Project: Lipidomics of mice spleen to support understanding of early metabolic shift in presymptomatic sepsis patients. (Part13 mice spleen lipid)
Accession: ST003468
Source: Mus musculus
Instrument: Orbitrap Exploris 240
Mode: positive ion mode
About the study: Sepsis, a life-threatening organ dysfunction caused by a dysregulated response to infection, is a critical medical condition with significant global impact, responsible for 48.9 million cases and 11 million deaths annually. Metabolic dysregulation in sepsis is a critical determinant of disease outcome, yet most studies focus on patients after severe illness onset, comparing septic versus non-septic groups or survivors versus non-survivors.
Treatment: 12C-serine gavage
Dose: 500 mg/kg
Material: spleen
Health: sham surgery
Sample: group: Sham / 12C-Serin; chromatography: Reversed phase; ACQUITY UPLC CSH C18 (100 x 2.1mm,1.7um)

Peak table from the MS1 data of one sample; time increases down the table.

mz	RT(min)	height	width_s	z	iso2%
672.243	3.30	7.7e5	8	1	-
552.447	3.30	6.6e5	3	1	-
792.191	3.30	5.3e5	3	1	52
716.193	3.30	4.3e5	5	-	-
643.211	3.30	4.3e5	3	-	-
688.161	3.31	2.4e6	7	1	54
671.135	3.31	4.2e5	3	-	-
416.373	3.33	4.0e6	4	1	4
444.405	3.33	3.4e6	4	1	7
259.190	3.33	2.5e6	3	1	-
430.389	3.33	1.8e6	4	1	-
409.272	3.33	1.6e6	4	1	-
840.157	3.33	1.4e6	5	1	65
241.180	3.33	6.5e5	3	-	-
896.220	3.33	5.3e5	5	1	80
388.342	3.33	3.9e5	4	-	-
593.158	3.34	4.5e6	5	1	40
690.142	3.35	8.3e5	3	1	53
508.421	3.35	5.1e5	4	1	-
588.447	3.37	6.4e5	3	1	-
653.125	3.37	4.9e5	9	-	-
644.512	3.37	3.8e5	3	1	-
593.403	3.37	3.8e5	3	1	-
778.211	3.40	3.0e6	5	1	59
524.130	3.40	1.7e6	4	1	33
452.446	3.40	8.0e5	4	1	-
613.144	3.40	5.2e5	3	-	-
806.244	3.40	3.8e5	4	-	-
461.151	3.43	2.5e6	3	1	28
506.209	3.43	1.5e6	5	1	24
499.107	3.43	1.4e6	3	1	30
299.078	3.43	1.3e6	3	1	-
221.084	3.43	1.2e6	3	-	-
239.095	3.43	1.2e6	3	1	-
483.134	3.43	6.7e5	3	-	-
431.068	3.44	6.1e6	3	1	23
299.062	3.44	5.1e6	4	1	12
611.168	3.44	3.2e6	4	1	38
670.242	3.44	3.2e6	5	1	-
298.082	3.44	2.1e6	3	-	-
684.257	3.44	1.9e6	4	1	15
649.124	3.44	1.7e6	4	1	-
281.051	3.44	1.5e6	5	1	-
375.094	3.44	7.4e5	3	-	-
448.099	3.44	3.8e5	5	-	-
723.588	3.45	6.0e6	4	1	13
362.298	3.45	5.7e6	4	2	-
202.078	3.45	2.8e6	5	1	-
429.089	3.45	2.0e6	4	1	21
638.127	3.45	1.4e6	4	1	-
503.107	3.45	1.2e6	4	1	33
579.105	3.45	9.5e5	3	1	27
203.086	3.45	5.2e5	5	-	-
642.209	3.45	5.1e5	5	1	-
565.073	3.45	4.7e5	3	-	-
651.102	3.46	4.5e6	4	1	49
672.218	3.46	3.9e6	4	1	52
686.234	3.46	2.1e6	4	1	53
523.096	3.46	1.5e6	4	1	36
640.231	3.46	1.1e6	4	-	-
566.176	3.46	9.8e5	3	1	-
657.191	3.46	9.8e5	3	-	-
563.074	3.46	8.3e5	4	-	-
641.232	3.46	8.0e5	4	1	-
697.100	3.46	5.7e5	4	1	37
564.074	3.46	5.6e5	3	-	-
475.003	3.46	5.6e5	4	1	-
645.188	3.46	4.6e5	3	-	-
690.161	3.47	4.7e5	3	-	-
671.135	3.51	6.7e5	4	-	-
716.193	3.51	6.6e5	4	1	38
653.127	3.51	6.0e5	3	1	52
672.136	3.51	5.1e5	4	-	-
690.139	3.53	2.3e6	4	1	46
546.407	3.55	2.0e6	4	1	-
473.318	3.55	1.1e6	3	1	-
631.195	3.56	1.3e6	12	1	16
526.431	3.56	4.3e5	7	-	-
518.375	3.56	4.1e5	4	-	-
223.064	3.57	4.3e6	5	-	-
559.074	3.57	2.3e6	3	1	39
503.107	3.57	2.2e6	4	-	-
225.043	3.57	1.5e6	4	-	-
504.108	3.57	1.2e6	3	-	-
301.058	3.57	1.1e6	3	-	-
543.100	3.57	7.0e5	4	-	-
227.022	3.57	4.8e5	4	-	-
539.102	3.57	4.7e5	3	-	-
584.451	3.57	4.6e5	4	-	-
225.061	3.57	3.9e5	3	-	-
580.192	3.58	3.7e6	3	1	30
202.078	3.58	3.1e6	4	1	-
297.082	3.58	2.6e6	6	1	13
368.425	3.58	1.4e6	5	1	-
281.052	3.58	1.4e6	5	1	16
300.061	3.58	1.2e6	5	-	-
564.160	3.58	1.0e6	3	1	-
203.086	3.58	7.1e5	4	-	-
224.063	3.58	6.6e5	4	-	-
505.106	3.58	6.6e5	4	1	-
658.226	3.58	6.1e5	6	1	-
544.100	3.58	4.6e5	3	1	-
552.160	3.59	1.0e6	4	1	-
688.198	3.59	9.6e5	4	1	48
852.230	3.59	8.9e5	3	1	58
838.178	3.59	8.0e5	4	1	-
224.128	3.59	7.8e5	42	-	-
804.142	3.59	4.5e5	3	1	-
803.141	3.61	5.0e5	3	-	-
478.178	3.62	3.4e6	4	1	28
355.070	3.62	3.1e6	5	1	19
499.107	3.62	7.4e5	4	1	31
483.133	3.62	3.8e5	3	1	-
723.588	3.63	3.9e6	4	1	13
688.162	3.64	2.7e6	5	1	48
362.298	3.64	2.2e6	4	2	-
716.193	3.65	4.5e5	5	1	49
562.402	3.66	6.9e5	4	1	9
504.360	3.68	3.3e6	3	-	-
764.181	3.68	7.3e5	4	1	25
476.329	3.69	5.3e6	3	1	-
459.302	3.69	5.2e6	3	1	-
518.376	3.69	1.8e6	3	1	-
762.180	3.69	1.7e6	4	-	-
481.284	3.69	1.2e6	3	-	-
224.063	3.75	5.4e6	5	-	-
651.146	3.75	4.9e6	5	-	-
227.022	3.75	3.8e6	5	-	-
227.450	3.75	3.2e6	5	-	-
577.125	3.75	3.0e6	5	-	-
308.026	3.75	2.6e6	6	-	-
716.229	3.76	4.3e6	10	1	-
652.146	3.76	3.7e6	4	-	-
225.060	3.76	3.0e6	5	-	-
743.239	3.77	4.5e6	6	-	-
281.051	3.77	4.3e6	6	-	-
735.242	3.79	2.6e6	3	-	-
656.226	3.80	5.7e6	4	1	-
633.151	3.80	4.3e6	3	1	51
521.118	3.81	5.5e6	5	-	-
649.123	3.81	2.6e6	3	-	-
670.241	3.81	2.5e6	5	-	-
852.233	3.82	1.0e6	4	-	-
611.168	3.82	8.2e5	2	-	-
572.423	3.83	2.4e6	5	1	-
554.176	3.83	1.5e6	34	-	-
499.334	3.85	7.7e5	4	-	-
354.409	3.86	1.7e6	5	1	-
612.164	3.87	9.8e5	5	-	-
613.165	3.88	7.8e5	5	-	-
735.223	3.88	5.8e5	3	-	-
748.240	3.88	5.5e5	3	-	-
762.256	3.88	5.0e5	3	1	-
492.193	3.88	4.9e5	4	-	-
669.155	3.89	1.8e6	3	-	-
709.146	3.89	1.4e6	4	-	-
670.153	3.89	1.4e6	4	-	-
710.147	3.89	1.1e6	3	-	-
671.153	3.89	9.5e5	4	1	-
711.146	3.89	8.0e5	4	1	-
746.229	3.89	6.6e5	3	-	-
703.295	3.91	6.1e5	5	-	-
860.544	3.92	6.1e5	4	1	-
537.149	3.92	4.1e5	12	-	-
761.277	3.92	3.8e5	3	-	-
340.394	3.93	3.9e6	5	1	-
360.324	3.93	3.5e6	4	1	-
422.294	3.93	9.9e5	5	1	-
321.315	3.93	8.8e5	4	-	-
697.658	3.93	8.1e5	3	1	-
376.298	3.93	4.3e5	5	1	-
560.423	3.93	3.9e5	5	-	-
716.193	3.94	1.0e6	8	1	53
744.224	3.95	2.1e6	5	1	58
653.123	3.95	4.1e5	9	1	60
612.164	4.00	1.0e6	6	-	-
613.164	4.00	7.6e5	6	1	21
836.254	4.02	8.0e5	3	1	64
808.222	4.02	7.0e5	3	1	51
780.190	4.02	6.4e5	3	1	78
878.210	4.03	5.0e5	5	1	68
596.159	4.03	3.9e5	4	-	-
760.254	4.04	5.6e6	4	1	48
706.192	4.04	5.4e6	3	1	19
709.148	4.04	4.3e6	5	1	52
746.238	4.04	4.2e6	4	1	53
725.121	4.04	1.8e6	5	1	64
850.178	4.04	1.2e6	5	-	-
586.438	4.04	1.1e6	4	1	11
851.179	4.04	1.1e6	5	1	37
805.120	4.04	7.6e5	5	1	68
513.349	4.04	7.3e5	4	1	-
597.115	4.04	5.4e5	3	1	43
864.195	4.04	4.9e5	4	-	-
865.194	4.04	4.5e5	5	-	-
731.209	4.04	4.2e5	4	-	-
896.219	4.04	4.2e5	3	1	56
765.180	4.04	4.1e5	6	1	-
730.208	4.04	3.9e5	3	-	-
866.193	4.05	4.0e5	4	1	76
836.543	4.06	8.1e5	8	1	24
429.089	4.07	1.4e6	6	1	27
852.230	4.08	4.8e6	5	1	66
543.510	4.08	2.6e6	5	1	-
515.478	4.08	5.9e5	5	-	-
664.287	4.08	5.7e5	3	1	-
398.399	4.08	5.6e5	5	1	-
908.293	4.08	5.4e5	5	1	74
508.376	4.08	5.4e5	5	-	-
529.494	4.08	5.4e5	4	1	-
447.099	4.08	4.0e5	7	1	31
492.403	4.10	3.4e6	4	1	-
270.243	4.10	6.7e5	4	-	-
880.262	4.10	4.8e5	5	1	70
419.316	4.10	4.7e5	20	-	-
505.086	4.12	5.4e6	4	1	28
706.211	4.12	5.1e6	5	1	10
675.677	4.12	4.8e6	4	1	-
685.186	4.12	3.1e6	4	1	48
577.127	4.12	2.8e6	4	1	33
489.055	4.12	2.0e6	5	1	35
746.259	4.12	1.1e6	5	-	-
360.324	4.12	6.6e5	5	-	-
637.185	4.12	6.5e5	4	1	45
431.068	4.12	4.3e5	15	-	-
312.326	4.12	4.3e5	3	-	-
707.169	4.13	3.3e6	4	1	50
723.143	4.13	2.5e6	5	1	55
716.228	4.14	1.0e6	5	1	-
299.062	4.15	5.0e6	5	1	16
638.270	4.15	4.3e6	5	1	39
617.153	4.15	2.2e6	4	1	34
203.086	4.15	1.8e6	5	-	-
536.165	4.15	1.3e6	5	1	-
579.197	4.15	1.3e6	3	1	74
209.102	4.15	1.2e6	5	-	-
610.239	4.15	8.0e5	4	-	-
359.029	4.15	6.3e5	5	-	-
447.117	4.15	6.2e5	5	-	-
223.060	4.15	5.7e5	3	-	-
416.038	4.15	4.8e5	7	-	-
599.149	4.16	2.6e6	5	-	-
600.148	4.16	1.9e6	4	1	-
281.053	4.16	1.2e6	5	-	-
652.285	4.16	1.1e6	3	-	-
633.150	4.16	1.1e6	12	-	-
601.180	4.16	1.0e6	4	1	39
623.235	4.16	8.8e5	5	-	-
622.237	4.16	6.5e5	4	-	-
356.070	4.16	5.8e5	8	-	-
415.037	4.17	8.1e5	5	-	-
1006.767	4.17	7.9e5	3	1	-
879.208	4.17	7.1e5	3	1	-
336.594	4.17	4.4e5	4	-	-
503.887	4.18	2.6e6	5	2	-
634.150	4.18	7.4e5	11	-	-
878.209	4.18	6.9e5	4	-	-
441.297	4.18	5.6e5	11	-	-
955.568	4.18	4.6e5	3	-	-
851.180	4.19	8.4e5	3	1	38
635.148	4.19	5.0e5	5	-	-
850.178	4.20	8.4e5	4	-	-
649.124	4.20	7.8e5	7	1	60
629.378	4.20	5.4e5	3	-	-
656.225	4.22	1.8e6	8	1	49
731.246	4.25	3.2e6	5	1	29
852.230	4.25	3.1e6	5	1	61
806.244	4.25	3.8e5	3	1	45
685.187	4.26	2.4e6	5	1	51
723.143	4.26	1.5e6	5	1	-
707.169	4.26	1.1e6	5	1	47
778.209	4.26	5.6e5	5	1	61
653.123	4.26	4.3e5	5	1	34
521.117	4.26	4.2e5	5	1	47
758.276	4.27	2.1e6	5	1	54
812.544	4.28	1.1e6	5	1	16
566.212	4.29	5.9e5	4	1	36
559.110	4.29	3.9e5	4	1	41
429.089	4.30	1.6e6	11	1	-
431.105	4.30	9.2e5	5	1	27
223.064	4.31	8.9e5	14	-	-
656.190	4.31	3.7e5	8	1	38
598.148	4.32	2.1e6	4	1	38
927.250	4.33	7.5e5	5	1	49
926.249	4.33	7.4e5	5	-	-
224.128	4.35	8.5e5	54	-	-
698.499	4.35	6.5e5	6	1	-
726.530	4.36	2.8e6	4	1	12
670.467	4.36	2.0e6	4	1	11
596.138	4.36	7.5e5	9	-	-
865.195	4.36	5.6e5	5	1	42
879.211	4.36	5.2e5	5	-	-
712.515	4.36	5.1e5	3	1	-
714.250	4.37	3.0e6	5	1	45
878.210	4.37	5.4e5	6	-	-
864.194	4.37	5.3e5	5	-	-
850.179	4.38	1.5e6	5	1	70
788.196	4.38	1.3e6	6	-	-
789.196	4.38	1.1e6	7	-	-
733.244	4.38	7.5e5	6	-	-
313.114	4.38	4.9e5	5	-	-
804.227	4.39	3.5e6	7	1	67
503.887	4.39	1.2e6	5	1	-
880.208	4.39	5.1e5	6	1	-
827.146	4.39	4.9e5	6	-	-
431.086	4.39	3.7e5	13	-	-
783.110	4.40	5.3e6	6	1	59
727.143	4.40	3.9e6	7	1	62
818.242	4.40	2.4e6	7	1	61
853.231	4.40	1.8e6	5	1	47
767.135	4.40	9.6e5	5	-	-
768.135	4.40	7.6e5	5	1	-
776.195	4.40	5.4e5	6	1	70
711.113	4.40	4.0e5	8	-	-
808.223	4.41	1.2e6	9	1	52
822.236	4.41	7.0e5	9	1	37
785.147	4.41	4.6e5	7	-	-
780.191	4.42	5.9e6	5	1	58
667.177	4.42	5.8e6	7	1	45
836.253	4.42	2.2e6	5	1	60
745.154	4.42	1.7e6	5	1	63
504.388	4.42	6.1e5	6	2	-
801.120	4.42	5.3e5	3	1	55
786.148	4.42	4.3e5	5	1	-
758.276	4.43	2.3e6	6	1	47
788.544	4.43	1.3e6	5	1	16
771.519	4.43	4.0e5	5	1	-
972.164	4.46	3.7e6	9	1	82
355.070	4.46	2.8e6	6	1	17
239.095	4.46	1.8e6	5	-	-
535.170	4.46	1.7e6	10	1	32
221.084	4.46	1.3e6	5	-	-
1028.227	4.46	1.2e6	5	1	90
926.248	4.46	7.0e5	5	1	82
422.399	4.48	1.8e6	5	1	-
580.228	4.49	3.5e6	5	1	29
573.126	4.49	5.6e5	5	1	38
431.068	4.50	6.0e5	6	1	26
857.615	4.51	7.2e5	4	1	-
822.482	4.52	4.6e6	5	1	20
829.584	4.52	1.9e6	5	1	16
844.605	4.52	4.5e5	3	-	-
714.249	4.53	1.7e6	5	1	46
751.619	4.55	2.9e6	5	1	15
376.313	4.55	2.8e6	5	2	-
297.082	4.55	2.3e6	5	1	17
836.200	4.55	1.1e6	7	-	-
762.217	4.55	9.4e5	4	1	31
203.086	4.55	7.2e5	5	-	-
1001.195	4.55	7.0e5	4	1	56
1000.194	4.55	6.8e5	5	-	-
823.604	4.55	6.7e5	5	1	-
638.178	4.55	4.0e5	5	-	-
202.078	4.56	3.7e6	5	1	-
299.062	4.56	2.9e6	5	1	16
654.210	4.56	2.0e6	4	1	25
633.092	4.56	1.1e6	4	1	40
837.199	4.56	9.0e5	5	1	-
281.052	4.56	6.4e5	5	-	-
373.081	4.56	5.8e5	4	-	-
412.306	4.56	4.0e5	5	-	-
614.110	4.57	9.0e5	4	-	-
368.425	4.57	4.5e5	32	-	-
896.165	4.58	4.8e5	7	1	70
834.274	4.59	9.2e5	6	1	59
626.180	4.59	7.3e5	5	1	-
554.442	4.61	3.7e6	5	1	12
778.210	4.61	1.5e6	5	1	48
658.440	4.61	6.0e5	4	-	-
832.511	4.62	4.3e5	7	1	-
806.243	4.63	3.3e6	3	1	58
490.232	4.63	1.6e6	5	1	21
783.166	4.63	9.3e5	7	1	52
656.226	4.63	8.0e5	3	1	36
743.174	4.64	2.2e6	6	1	52
653.124	4.64	8.9e5	8	1	45
820.259	4.64	5.8e5	7	-	-
799.140	4.64	5.5e5	7	1	-
821.259	4.64	5.3e5	6	1	43
554.175	4.65	6.0e5	5	1	-
927.250	4.68	6.5e5	3	-	-
580.228	4.69	1.2e6	2	1	-
760.203	4.69	7.1e5	5	-	-
248.059	4.73	2.2e6	6	-	-
360.029	4.75	5.2e6	5	-	-
790.248	4.75	4.1e6	8	-	-
827.243	4.75	3.2e6	6	-	-
281.051	4.75	3.1e6	6	-	-
758.221	4.75	2.7e6	5	-	-
761.209	4.75	2.6e6	7	-	-
315.093	4.75	2.0e6	4	-	-
519.139	4.76	5.8e6	6	-	-
285.010	4.76	5.8e6	5	-	-
817.259	4.76	5.7e6	7	-	-
308.025	4.76	3.9e6	6	-	-
227.022	4.76	3.6e6	6	-	-
520.139	4.76	3.4e6	6	-	-
791.248	4.76	3.4e6	8	-	-
822.279	4.77	4.0e6	7	-	-
415.036	4.77	2.5e6	5	-	-
